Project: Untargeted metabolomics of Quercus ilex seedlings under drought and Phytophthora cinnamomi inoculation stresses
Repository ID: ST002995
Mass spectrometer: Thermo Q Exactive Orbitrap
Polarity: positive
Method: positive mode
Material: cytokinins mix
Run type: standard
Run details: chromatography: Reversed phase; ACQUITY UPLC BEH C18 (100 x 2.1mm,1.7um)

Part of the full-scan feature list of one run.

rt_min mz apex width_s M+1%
13.78 149.0595 1.1e5 7 -
13.79 231.9315 1.2e5 18 -
13.80 392.2871 1.2e5 16 -
13.80 371.1007 1.1e5 8 -
13.82 97.9685 1.4e5 15 -
13.82 145.9972 1.3e5 7 -
13.82 261.9764 1.3e5 12 -
13.82 155.9741 1.2e5 7 -
13.83 178.9954 1.1e5 9 -
13.84 343.3386 1.5e5 66 -
13.84 85.0646 1.2e5 9 -
13.84 102.0547 9.5e4 12 -
13.86 89.9396 1.5e5 47 -
13.86 268.8905 1.3e5 7 -
13.86 136.0616 1.2e5 10 -
13.86 199.1691 1.0e5 3 -
13.87 207.0478 1.6e5 14 -
13.87 223.0636 1.1e5 5 -
13.87 88.9522 9.7e4 15 -
13.89 137.0249 1.1e5 7 -
13.90 140.0704 1.2e5 31 -
13.90 135.0438 1.1e5 11 -
13.91 245.1280 1.2e5 5 -
13.91 154.0859 1.0e5 7 -
13.93 129.0908 1.3e5 17 -
13.95 174.9886 1.3e5 29 -
13.95 152.0703 1.2e5 10 -
13.95 223.9974 1.1e5 16 -
13.97 91.9552 1.4e5 61 -
14.01 183.0323 1.3e5 23 -
14.01 94.0650 1.1e5 7 -
14.01 245.1281 1.0e5 13 -
14.02 85.0646 1.1e5 6 -
14.02 127.0498 1.1e5 8 -
14.04 112.9760 9.9e4 3 -
14.05 255.2314 1.2e5 20 -
14.05 95.0853 1.1e5 5 -
14.05 234.9073 1.1e5 20 -
14.06 163.9874 1.2e5 7 -
14.06 223.9674 1.1e5 31 -
14.08 191.0546 1.2e5 9 -
14.08 223.0636 1.0e5 12 -
14.08 302.9412 1.0e5 9 -
14.08 271.2628 9.7e4 6 -
14.09 213.1122 1.3e5 27 -
14.09 252.9585 1.2e5 16 -
14.09 197.1170 1.1e5 11 -
14.09 230.9283 1.0e5 7 -
14.09 127.0349 1.0e5 5 -
14.10 163.9708 2.2e5 24 -
14.10 173.0444 1.5e5 49 -
14.10 99.9882 1.3e5 54 -
14.10 134.9867 9.3e4 5 -
14.13 165.9623 1.1e5 25 -
14.13 211.9402 9.7e4 4 -
14.14 120.0196 1.2e5 17 -
14.14 332.8750 1.0e5 11 -
14.14 183.1377 9.5e4 3 -
14.16 123.9452 1.2e5 52 -
14.16 231.9317 1.1e5 4 -
14.16 135.0438 1.1e5 20 -
14.16 147.9517 9.1e4 9 -
14.16 131.0489 8.9e4 11 -
14.17 149.0594 1.1e5 13 -
14.20 371.1008 1.3e5 45 -
14.21 171.0286 2.1e5 39 -
14.21 97.0646 1.2e5 19 -
14.21 112.9759 9.1e4 7 -
14.21 126.9552 8.8e4 5 -
14.25 189.0046 1.3e5 22 -
14.25 430.8616 1.3e5 42 -
14.25 268.9664 1.3e5 27 -
14.25 155.9741 9.8e4 23 -
14.25 222.9591 8.4e4 7 -
14.27 194.0738 1.2e5 39 -
14.27 158.9765 1.2e5 31 -
14.27 188.0076 1.1e5 10 -
14.27 114.0548 1.1e5 16 -
14.27 307.9044 1.0e5 7 -
14.28 207.0478 1.5e5 38 -
14.28 134.9866 9.8e4 14 -
14.28 197.1170 9.2e4 5 -
14.29 163.9832 1.8e5 19 -
14.29 160.9596 9.7e4 8 -
14.29 217.9536 9.6e4 7 -
14.31 199.9431 8.8e4 3 -
14.32 125.9860 8.2e5 5 -
14.32 263.9923 9.9e4 7 -
14.32 102.0547 8.8e4 7 -
14.34 187.9165 1.4e5 33 -
14.34 245.1280 1.0e5 7 -
14.35 130.9650 3.5e5 5 -
14.35 95.0853 1.0e5 31 -
14.35 191.0546 1.0e5 18 -
14.36 120.9806 8.5e5 14 -
14.38 211.9402 9.7e4 20 -
14.39 120.0196 1.2e5 31 -
14.39 218.9427 1.1e5 7 -
14.39 271.2628 8.8e4 13 -
14.40 125.9860 8.8e5 4 -
14.40 327.8493 1.1e5 24 -
14.40 223.0635 1.0e5 18 -
14.40 126.9552 9.7e4 8 -
14.40 231.9318 9.6e4 17 -
14.42 130.9650 3.4e5 8 -
14.42 133.0645 1.1e5 10 -
14.42 290.9143 1.1e5 17 -
14.42 112.0472 9.7e4 7 -
14.43 110.0316 1.0e5 10 -
14.43 240.1801 9.9e4 10 -
14.44 194.9376 1.0e5 16 -
14.47 191.0236 1.1e5 37 -
14.47 127.0499 1.1e5 8 -
14.47 239.1485 1.0e5 29 -
14.47 129.9549 9.8e4 13 -
14.49 181.9788 1.0e5 23 -
14.49 131.0490 9.5e4 11 -
14.50 120.9806 7.9e5 22 -
14.50 163.9834 1.8e5 18 -
14.51 172.9853 1.0e5 9 -
14.51 322.9248 8.8e4 12 -
14.55 160.0053 1.4e5 27 -
14.55 147.0136 1.0e5 17 -
14.55 181.9505 1.0e5 7 -
14.55 263.9923 9.9e4 9 -
14.55 151.0049 9.0e4 11 -
14.55 188.0076 8.9e4 7 -
14.58 102.0547 9.1e4 13 -
14.58 217.1041 8.6e4 9 -
14.59 210.1122 1.2e5 21 -
14.59 173.0445 9.0e4 4 -
14.62 114.0547 9.9e4 25 -
14.62 88.1119 8.6e4 7 -
14.64 125.9860 1.1e6 28 -
14.64 172.9864 1.1e5 7 -
14.65 163.9707 1.6e5 7 -
14.65 223.9627 1.1e5 16 -
14.65 207.9854 8.5e4 11 -
14.65 127.0348 8.5e4 7 -
14.66 146.0598 1.2e5 55 -
14.66 81.5204 9.2e4 3 -
14.69 184.9966 9.3e4 7 -
14.70 163.9875 9.4e4 7 -
14.70 114.9639 8.9e4 7 -
14.72 193.1585 1.1e5 12 -
14.72 261.9765 9.6e4 7 -
14.72 216.9954 7.9e4 7 -
14.73 133.0646 9.9e4 15 -
14.75 252.9583 8.7e4 7 -
14.75 250.9553 8.1e4 7 -
14.76 174.9752 1.2e5 39 -
14.77 137.0250 8.8e4 6 -
14.77 189.0046 8.1e4 6 -
14.79 88.9681 8.7e4 7 -
14.84 273.1668 7.8e4 7 -
14.85 112.0391 1.1e5 11 -
14.87 268.9661 1.1e5 34 -
14.88 228.2319 8.7e4 15 -
14.90 158.0266 9.0e4 4 -
